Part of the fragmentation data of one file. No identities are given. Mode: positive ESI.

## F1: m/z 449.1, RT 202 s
112.3 ... 1
215.6 ... 2
366.1 ... 2
392.0 ... 19
434.1 ... 2
449.1 ... 100

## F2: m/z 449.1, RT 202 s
51.5 ... 12
59.4 ... 9
64.3 ... 10
68.1 ... 10
74.0 ... 9
77.4 ... 9
86.3 ... 10
202.6 ... 10
204.8 ... 10
205.2 ... 12
392.0 ... 17
449.1 ... 100

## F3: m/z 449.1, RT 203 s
55.3 ... 76
58.5 ... 87
61.8 ... 80
65.9 ... 75
80.8 ... 73
94.1 ... 78
126.2 ... 78
187.7 ... 96
197.3 ... 100
221.1 ... 90
222.8 ... 69
227.1 ... 78
340.0 ... 80

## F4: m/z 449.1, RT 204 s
50.3 ... 8
50.9 ... 7
52.2 ... 7
55.5 ... 7
93.7 ... 9
103.5 ... 7
113.7 ... 8
115.8 ... 8
142.1 ... 9
145.3 ... 9
221.1 ... 10
221.1 ... 8
239.0 ... 7
269.5 ... 8
287.2 ... 9
359.7 ... 8
392.0 ... 13
433.6 ... 10
434.1 ... 11
449.1 ... 100

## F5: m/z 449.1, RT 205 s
215.6 ... 3
245.1 ... 1
304.3 ... 1
366.1 ... 2
392.0 ... 20
434.1 ... 2
449.1 ... 100

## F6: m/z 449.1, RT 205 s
52.5 ... 60
52.9 ... 57
56.2 ... 74
66.0 ... 66
67.3 ... 67
90.9 ... 81
95.7 ... 64
215.8 ... 76
221.1 ... 100
277.7 ... 63
291.6 ... 77

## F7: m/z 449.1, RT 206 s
107.5 ... 17
107.9 ... 22
156.8 ... 19
209.3 ... 17
221.1 ... 25
257.5 ... 18
392.0 ... 23
444.3 ... 18
449.1 ... 100

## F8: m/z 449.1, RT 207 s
133.9 ... 1
215.6 ... 5
243.1 ... 1
304.3 ... 1
349.8 ... 1
366.1 ... 1
392.0 ... 18
434.1 ... 1
449.0 ... 2
449.1 ... 100
449.2 ... 2

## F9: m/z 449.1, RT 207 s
55.2 ... 42
62.3 ... 49
62.8 ... 52
71.1 ... 44
73.4 ... 49
84.3 ... 56
91.1 ... 50
234.1 ... 49
234.8 ... 51
449.1 ... 100

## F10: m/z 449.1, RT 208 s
55.0 ... 1
77.7 ... 1
79.8 ... 1
80.2 ... 1
150.9 ... 2
215.6 ... 9
225.8 ... 2
307.5 ... 2
392.0 ... 20
449.1 ... 100
449.2 ... 2

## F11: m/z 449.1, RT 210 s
54.6 ... 60
104.3 ... 66
115.7 ... 65
120.2 ... 68
133.3 ... 64
194.5 ... 69
221.1 ... 100

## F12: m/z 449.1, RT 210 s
80.1 ... 3
166.4 ... 3
182.7 ... 3
215.6 ... 20
392.0 ... 22
449.0 ... 3
449.1 ... 100

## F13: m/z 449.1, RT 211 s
58.3 ... 4
85.6 ... 3
144.8 ... 3
215.6 ... 20
251.2 ... 4
304.2 ... 3
392.0 ... 17
449.1 ... 100
449.2 ... 4

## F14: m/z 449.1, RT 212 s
54.6 ... 75
60.5 ... 85
63.3 ... 78
83.6 ... 79
83.6 ... 76
142.4 ... 76
157.9 ... 94
171.6 ... 100

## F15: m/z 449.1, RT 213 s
59.0 ... 3
67.6 ... 3
69.9 ... 4
73.5 ... 3
77.1 ... 3
78.3 ... 3
110.2 ... 3
121.8 ... 4
133.5 ... 3
158.4 ... 4
215.6 ... 21
322.8 ... 3
392.0 ... 22
449.1 ... 100

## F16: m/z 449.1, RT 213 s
61.2 ... 98
61.5 ... 83
106.4 ... 88
109.6 ... 73
119.2 ... 100
188.2 ... 94
206.9 ... 96
211.1 ... 96
238.5 ... 80
243.8 ... 80

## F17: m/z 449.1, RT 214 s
58.9 ... 54
62.6 ... 57
65.9 ... 71
73.3 ... 49
92.6 ... 49
130.1 ... 56
143.5 ... 54
191.0 ... 59
221.1 ... 100
377.6 ... 57

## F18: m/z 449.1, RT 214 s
51.2 ... 5
58.8 ... 4
72.8 ... 4
102.0 ... 4
116.3 ... 4
215.6 ... 31
242.5 ... 4
304.2 ... 5
387.0 ... 5
392.0 ... 19
449.1 ... 100

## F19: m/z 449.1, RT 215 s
61.1 ... 52
64.2 ... 62
65.4 ... 61
83.6 ... 63
125.6 ... 64
182.2 ... 68
185.2 ... 94
221.1 ... 100
442.2 ... 56

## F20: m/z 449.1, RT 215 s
65.3 ... 95
69.5 ... 96
75.7 ... 94
122.3 ... 88
147.4 ... 100
192.3 ... 100
221.1 ... 100
254.7 ... 92

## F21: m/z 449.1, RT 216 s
50.5 ... 5
53.6 ... 6
114.0 ... 4
133.7 ... 5
215.6 ... 30
215.6 ... 9
339.0 ... 5
392.0 ... 23
449.1 ... 100

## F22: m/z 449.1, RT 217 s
52.6 ... 77
53.4 ... 83
61.9 ... 74
65.4 ... 79
86.2 ... 98
104.3 ... 87
121.0 ... 82
155.2 ... 89
160.2 ... 96
227.6 ... 100
242.7 ... 88

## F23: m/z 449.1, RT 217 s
53.4 ... 4
70.8 ... 5
147.6 ... 5
152.2 ... 4
155.7 ... 4
215.6 ... 31
304.3 ... 8
392.0 ... 5
406.2 ... 4
449.1 ... 100

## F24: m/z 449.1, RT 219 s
68.5 ... 7
84.0 ... 8
85.6 ... 7
133.9 ... 8
211.4 ... 9
215.6 ... 33
304.3 ... 12
358.0 ... 9
392.0 ... 12
449.1 ... 100

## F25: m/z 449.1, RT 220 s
52.7 ... 61
60.0 ... 68
82.4 ... 74
88.5 ... 62
149.6 ... 82
159.5 ... 78
221.1 ... 100
241.6 ... 67
306.9 ... 75
410.5 ... 76

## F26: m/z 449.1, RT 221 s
103.6 ... 11
179.4 ... 11
215.6 ... 31
215.6 ... 37
224.0 ... 11
304.2 ... 11
422.5 ... 12
441.3 ... 13
449.1 ... 100

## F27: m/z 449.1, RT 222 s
93.1 ... 11
97.0 ... 10
115.5 ... 12
127.9 ... 11
140.9 ... 10
214.6 ... 11
215.6 ... 20
215.6 ... 58
242.2 ... 10
287.5 ... 11
304.3 ... 13
341.7 ... 11
412.3 ... 10
449.1 ... 100

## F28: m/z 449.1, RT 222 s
75.1 ... 70
83.1 ... 74
88.1 ... 69
89.9 ... 68
98.4 ... 72
111.4 ... 80
118.6 ... 69
133.8 ... 77
215.6 ... 100
247.4 ... 70

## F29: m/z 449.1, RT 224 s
71.7 ... 16
95.9 ... 16
201.0 ... 19
215.6 ... 95
270.5 ... 18
274.5 ... 20
274.5 ... 18
304.3 ... 23
449.1 ... 100

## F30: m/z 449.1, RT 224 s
53.9 ... 62
57.4 ... 76
62.2 ... 67
72.3 ... 79
87.8 ... 73
206.0 ... 80
221.1 ... 100

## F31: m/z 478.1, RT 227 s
50.5 ... 78
54.8 ... 68
59.9 ... 74
60.5 ... 77
80.4 ... 72
154.3 ... 87
221.1 ... 100
294.0 ... 74
449.1 ... 91

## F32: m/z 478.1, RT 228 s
52.3 ... 8
62.9 ... 9
75.3 ... 8
83.9 ... 8
86.2 ... 10
113.7 ... 8
215.4 ... 55
365.8 ... 9
367.6 ... 9
409.1 ... 12
449.1 ... 20
461.1 ... 11
478.1 ... 100

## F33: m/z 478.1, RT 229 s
71.0 ... 77
86.4 ... 89
88.5 ... 73
114.4 ... 82
119.3 ... 85
131.3 ... 79
191.6 ... 81
221.1 ... 84
247.9 ... 92
288.2 ... 100
369.2 ... 92

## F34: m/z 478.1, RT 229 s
60.0 ... 12
62.6 ... 14
215.4 ... 100
216.6 ... 13
296.9 ... 13
360.3 ... 13
393.8 ... 14
449.1 ... 51
461.1 ... 20
478.1 ... 57

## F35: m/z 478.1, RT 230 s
85.8 ... 32
110.5 ... 36
158.7 ... 36
172.3 ... 38
175.8 ... 37
221.1 ... 50
370.1 ... 41
449.1 ... 100

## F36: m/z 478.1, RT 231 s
227.4 ... 42
261.9 ... 43
449.1 ... 100

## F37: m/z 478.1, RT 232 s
90.3 ... 76
90.5 ... 85
104.0 ... 77
132.9 ... 79
141.7 ... 73
161.0 ... 79
194.1 ... 82
224.3 ... 100
318.0 ... 82
431.4 ... 89

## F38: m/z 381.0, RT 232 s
70.0 ... 6
72.3 ... 5
73.9 ... 6
89.0 ... 47
89.8 ... 7
96.6 ... 5
97.0 ... 6
117.0 ... 100
117.1 ... 5
145.0 ... 51
149.1 ... 29
154.1 ... 6
274.5 ... 7

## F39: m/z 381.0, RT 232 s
50.5 ... 3
54.0 ... 2
61.1 ... 3
63.8 ... 3
76.7 ... 2
124.0 ... 3
145.0 ... 24
151.0 ... 11
177.1 ... 71
216.2 ... 10
242.5 ... 2
381.0 ... 100
381.1 ... 4

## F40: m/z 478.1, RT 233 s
84.4 ... 67
120.9 ... 82
121.5 ... 73
152.9 ... 66
158.0 ... 89
161.6 ... 79
164.0 ... 73
221.1 ... 100
221.1 ... 97
311.5 ... 81

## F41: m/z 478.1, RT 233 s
87.7 ... 81
106.1 ... 93
119.0 ... 100
145.0 ... 80
160.3 ... 92
172.3 ... 91
177.6 ... 85
213.8 ... 93
221.1 ... 95
247.4 ... 82

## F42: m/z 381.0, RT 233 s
55.6 ... 4
56.6 ... 4
117.0 ... 11
127.5 ... 5
145.0 ... 100
151.0 ... 11
177.1 ... 75
221.1 ... 6
247.4 ... 5

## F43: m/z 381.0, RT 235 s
64.7 ... 3
98.0 ... 3
145.0 ... 6
150.8 ... 3
177.1 ... 32
179.8 ... 3
215.4 ... 19
304.2 ... 4
381.0 ... 100

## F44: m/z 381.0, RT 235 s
50.8 ... 37
56.4 ... 36
58.0 ... 39
60.4 ... 42
117.0 ... 94
121.2 ... 38
142.1 ... 40
145.0 ... 100
221.1 ... 53

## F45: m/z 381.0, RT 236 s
73.2 ... 16
83.4 ... 17
107.3 ... 20
145.0 ... 100
177.1 ... 45
215.4 ... 47
215.4 ... 97
233.9 ... 18
304.3 ... 33
350.9 ... 19

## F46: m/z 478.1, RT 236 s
50.9 ... 22
52.0 ... 18
52.5 ... 21
52.8 ... 24
69.5 ... 22
196.8 ... 24
209.1 ... 100
221.1 ... 21
232.5 ... 23
280.1 ... 29
310.6 ... 22
382.0 ... 24
398.9 ... 23

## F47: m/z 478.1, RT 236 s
55.6 ... 16
56.3 ... 18
60.8 ... 14
68.5 ... 14
72.8 ... 14
78.1 ... 17
91.1 ... 15
101.8 ... 15
102.8 ... 13
194.0 ... 18
209.1 ... 100
221.1 ... 18
280.1 ... 21
478.1 ... 31

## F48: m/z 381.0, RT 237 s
53.3 ... 66
59.4 ... 77
117.0 ... 100
118.0 ... 82
150.3 ... 94
169.2 ... 83
200.3 ... 71
221.1 ... 88
279.0 ... 75

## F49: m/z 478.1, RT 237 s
52.3 ... 16
60.4 ... 15
66.3 ... 14
95.9 ... 15
105.2 ... 16
194.0 ... 38
200.2 ... 18
202.1 ... 16
209.1 ... 100
221.1 ... 16
403.5 ... 16

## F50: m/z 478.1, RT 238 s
57.7 ... 14
60.8 ... 15
74.5 ... 14
76.5 ... 15
90.9 ... 19
97.1 ... 18
118.6 ... 16
121.9 ... 15
190.9 ... 18
209.1 ... 100
221.1 ... 20
470.6 ... 20

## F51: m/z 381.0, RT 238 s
54.3 ... 5
70.0 ... 6
96.7 ... 6
98.4 ... 5
112.0 ... 5
177.1 ... 9
216.2 ... 11
216.2 ... 18
381.0 ... 100

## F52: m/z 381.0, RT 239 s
50.1 ... 6
72.3 ... 8
79.7 ... 6
83.6 ... 6
107.9 ... 7
151.1 ... 6
151.5 ... 7
177.1 ... 14
216.2 ... 30
304.3 ... 8
329.1 ... 6
381.0 ... 100

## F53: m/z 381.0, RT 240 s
55.9 ... 7
62.8 ... 9
69.6 ... 10
118.0 ... 8
124.5 ... 9
145.0 ... 10
177.1 ... 17
210.9 ... 8
216.2 ... 15
216.2 ... 18
247.2 ... 7
323.6 ... 11
381.0 ... 100

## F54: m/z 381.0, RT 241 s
58.6 ... 67
79.9 ... 69
80.3 ... 61
105.1 ... 66
128.1 ... 70
141.9 ... 62
221.1 ... 100
246.5 ... 72
344.8 ... 79
374.2 ... 78

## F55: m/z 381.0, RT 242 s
57.7 ... 8
58.6 ... 9
73.1 ... 8
80.0 ... 9
97.7 ... 8
127.6 ... 8
135.5 ... 10
173.4 ... 9
177.1 ... 15
216.2 ... 39
304.2 ... 10
318.7 ... 9
381.0 ... 100

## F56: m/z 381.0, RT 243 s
63.9 ... 78
70.1 ... 66
75.0 ... 72
90.7 ... 83
91.8 ... 80
110.1 ... 77
110.1 ... 72
119.8 ... 76
139.3 ... 72
163.8 ... 78
221.1 ... 100
318.7 ... 89
332.0 ... 90
346.7 ... 84

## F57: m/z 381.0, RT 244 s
65.5 ... 16
66.8 ... 14
67.7 ... 14
88.6 ... 15
104.3 ... 15
137.4 ... 14
216.2 ... 62
216.2 ... 16
257.2 ... 14
381.0 ... 100

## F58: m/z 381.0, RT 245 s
108.8 ... 82
149.0 ... 91
175.4 ... 92
204.8 ... 84
221.1 ... 100
225.4 ... 83
322.6 ... 93

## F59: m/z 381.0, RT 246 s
50.7 ... 12
74.5 ... 12
216.2 ... 61
252.4 ... 12
254.3 ... 12
290.6 ... 14
381.0 ... 100

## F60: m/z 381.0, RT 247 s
51.3 ... 83
63.2 ... 79
63.5 ... 77
71.5 ... 81
72.6 ... 74
73.6 ... 72
76.8 ... 75
77.8 ... 76
95.6 ... 85
165.0 ... 89
178.4 ... 85
187.1 ... 81
216.6 ... 100

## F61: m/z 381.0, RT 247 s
70.4 ... 85
73.6 ... 76
84.9 ... 68
126.0 ... 77
145.8 ... 82
146.1 ... 85
180.8 ... 77
221.1 ... 100
309.4 ... 76

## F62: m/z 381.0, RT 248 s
53.2 ... 14
68.5 ... 13
70.4 ... 15
84.3 ... 16
212.2 ... 16
216.2 ... 51
216.2 ... 28
237.5 ... 15
304.2 ... 21
341.8 ... 14
381.0 ... 100

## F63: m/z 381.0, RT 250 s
58.2 ... 19
76.8 ... 22
90.1 ... 20
96.5 ... 17
120.7 ... 20
216.2 ... 45
216.2 ... 53
272.8 ... 21
304.3 ... 24
381.0 ... 100
